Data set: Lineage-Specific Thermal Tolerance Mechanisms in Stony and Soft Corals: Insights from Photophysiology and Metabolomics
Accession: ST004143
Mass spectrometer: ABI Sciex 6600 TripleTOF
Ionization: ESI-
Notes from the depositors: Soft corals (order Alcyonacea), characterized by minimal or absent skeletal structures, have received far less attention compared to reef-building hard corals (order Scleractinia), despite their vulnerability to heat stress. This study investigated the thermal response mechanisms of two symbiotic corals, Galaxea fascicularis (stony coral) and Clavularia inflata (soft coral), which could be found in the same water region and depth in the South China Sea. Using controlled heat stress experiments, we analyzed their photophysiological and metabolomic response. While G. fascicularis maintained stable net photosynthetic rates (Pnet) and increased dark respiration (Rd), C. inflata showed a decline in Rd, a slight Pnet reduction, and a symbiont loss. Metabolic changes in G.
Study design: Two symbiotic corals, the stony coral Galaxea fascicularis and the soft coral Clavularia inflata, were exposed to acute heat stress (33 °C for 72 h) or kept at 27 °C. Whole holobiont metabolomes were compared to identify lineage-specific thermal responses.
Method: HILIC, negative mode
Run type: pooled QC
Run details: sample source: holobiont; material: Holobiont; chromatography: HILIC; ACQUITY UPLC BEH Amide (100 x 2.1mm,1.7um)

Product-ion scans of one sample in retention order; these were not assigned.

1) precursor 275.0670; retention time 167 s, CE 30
201.0459/100

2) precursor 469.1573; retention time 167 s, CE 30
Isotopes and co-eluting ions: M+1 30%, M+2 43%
133.0077/39 144.9687/31 145.0346/10
156.0663/32 197.9716/60 379.1667/100
387.1629/34

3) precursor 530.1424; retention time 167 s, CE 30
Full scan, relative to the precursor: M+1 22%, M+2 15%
70.0287/7 141.0237/7 148.0074/29
151.9963/9 224.0620/6 244.0824/17
255.2331/78 480.3055/100 480.3487/8
494.2206/44

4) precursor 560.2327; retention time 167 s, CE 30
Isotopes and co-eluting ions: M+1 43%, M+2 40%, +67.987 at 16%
156.0672/4 199.9520/11 283.2690/8
508.3516/53 509.2840/7 510.3455/18
522.2336/7 522.2660/100 524.2404/33
524.2634/100

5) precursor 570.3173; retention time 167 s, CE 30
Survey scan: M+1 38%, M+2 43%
195.9706/20 218.1050/21 257.2292/30
301.2108/100 301.2290/61 496.3715/19
520.3123/96 520.3378/13 520.3852/7

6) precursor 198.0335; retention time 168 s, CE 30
42.0037/72 57.9764/34 112.0052/16
117.0797/81 179.9472/100

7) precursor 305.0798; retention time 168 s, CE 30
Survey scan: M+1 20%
41.9992/21 46.9958/31 139.0512/81
146.8656/11 159.0581/23 183.0430/12
187.0565/100

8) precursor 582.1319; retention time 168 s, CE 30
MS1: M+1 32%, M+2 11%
124.0392/100 129.0141/50 158.0280/51
173.0026/90 283.0726/39 408.0996/32
408.1184/57 408.1339/28 464.3204/76
508.3486/48

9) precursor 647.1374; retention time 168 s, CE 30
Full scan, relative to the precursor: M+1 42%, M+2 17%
533.1464/37 535.1432/11 535.1718/10
537.1840/5 565.1711/4 567.2051/6
609.1573/27 609.1882/7 611.1692/36
647.1431/100

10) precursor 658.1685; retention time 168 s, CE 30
193.9739/2 520.2075/2 546.1802/13
578.2093/8 590.1580/11 609.1781/3
620.1860/2 622.1750/3 622.1974/6
658.1740/100

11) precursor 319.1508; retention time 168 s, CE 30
41.9972/50 176.9806/62 257.9352/100

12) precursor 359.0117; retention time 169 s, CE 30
59.0146/13 113.0151/8 120.0570/24
154.0434/100 157.0434/9 166.0150/16
173.0099/7 198.0364/14 201.0255/6
217.0043/15

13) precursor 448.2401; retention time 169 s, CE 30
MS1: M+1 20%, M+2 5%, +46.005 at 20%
78.9578/24 180.0640/25 242.1884/100
337.1844/17 362.2500/17 448.2396/78

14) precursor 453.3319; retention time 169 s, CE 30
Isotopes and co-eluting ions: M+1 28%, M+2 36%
145.0583/100 169.0623/32 187.0633/34

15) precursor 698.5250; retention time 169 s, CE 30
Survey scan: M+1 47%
648.4195/3 698.5239/100

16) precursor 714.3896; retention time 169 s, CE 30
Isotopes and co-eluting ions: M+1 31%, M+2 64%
365.3178/5 409.3082/34 583.3602/5
628.4220/100 628.4739/6 664.4525/5
678.3962/6 698.5305/4

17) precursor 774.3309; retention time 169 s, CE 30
129.8929/4 130.8892/43 686.3614/100
688.3535/52 688.3842/19 722.3464/10
724.3195/15 724.3515/24 756.5018/33
756.5424/53

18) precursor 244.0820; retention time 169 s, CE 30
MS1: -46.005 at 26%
164.0324/100

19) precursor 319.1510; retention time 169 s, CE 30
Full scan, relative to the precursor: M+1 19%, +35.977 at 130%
112.0884/16 257.9527/100

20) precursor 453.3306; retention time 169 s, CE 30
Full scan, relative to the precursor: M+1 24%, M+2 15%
145.0541/50 145.0676/100 169.0660/27
453.3286/88

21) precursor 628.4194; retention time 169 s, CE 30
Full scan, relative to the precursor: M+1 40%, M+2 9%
218.0976/28 365.3195/5 365.3401/7
409.3075/100 527.2406/9 527.2776/13

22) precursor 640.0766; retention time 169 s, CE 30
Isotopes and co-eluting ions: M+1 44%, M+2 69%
144.8750/9 553.0702/7 553.1034/51
595.0723/29 604.0782/7 604.1073/100
622.0765/30

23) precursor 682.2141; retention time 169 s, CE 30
366.3386/21 409.3145/46 411.3124/39
546.1658/21 578.2057/42 590.1713/39
628.4076/35 630.4276/100 630.4564/27
632.4214/35

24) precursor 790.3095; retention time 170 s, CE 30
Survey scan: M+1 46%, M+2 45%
146.8680/38 609.1677/27 678.1389/57
702.3411/58 738.3062/30 738.3289/22
740.3214/100 752.1914/37 752.2326/30
754.2385/79

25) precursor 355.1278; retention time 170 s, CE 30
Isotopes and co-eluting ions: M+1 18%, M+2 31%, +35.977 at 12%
41.9994/23 87.9701/30 105.0429/16
112.0918/19 140.9721/13 155.0922/40
195.9795/20 197.9502/23 208.1180/100
208.1305/23

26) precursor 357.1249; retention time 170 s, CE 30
41.9968/8 89.9714/48 105.0428/52
127.9443/57 140.9750/60 142.9760/30
155.0926/47 208.1189/100 258.9218/30

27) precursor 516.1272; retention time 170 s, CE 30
148.0077/11 193.9818/5 248.9780/7
466.3313/100

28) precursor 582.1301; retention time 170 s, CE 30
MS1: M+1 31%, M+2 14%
120.0113/15 124.0400/77 129.0122/38
158.0260/44 173.0019/77 206.9958/16
249.0879/20 408.1285/34 466.3264/24
508.3383/100

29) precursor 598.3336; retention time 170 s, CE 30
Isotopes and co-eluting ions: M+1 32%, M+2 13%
218.1025/8 283.2437/16 327.2332/100
329.2456/16 546.3396/54 548.3439/11
548.3596/4

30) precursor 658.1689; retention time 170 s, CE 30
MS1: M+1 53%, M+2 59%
519.1918/6 520.1896/5 546.1476/5
546.1823/11 548.1386/4 578.1954/8
578.2189/7 590.1641/16 622.1947/12
658.1665/100
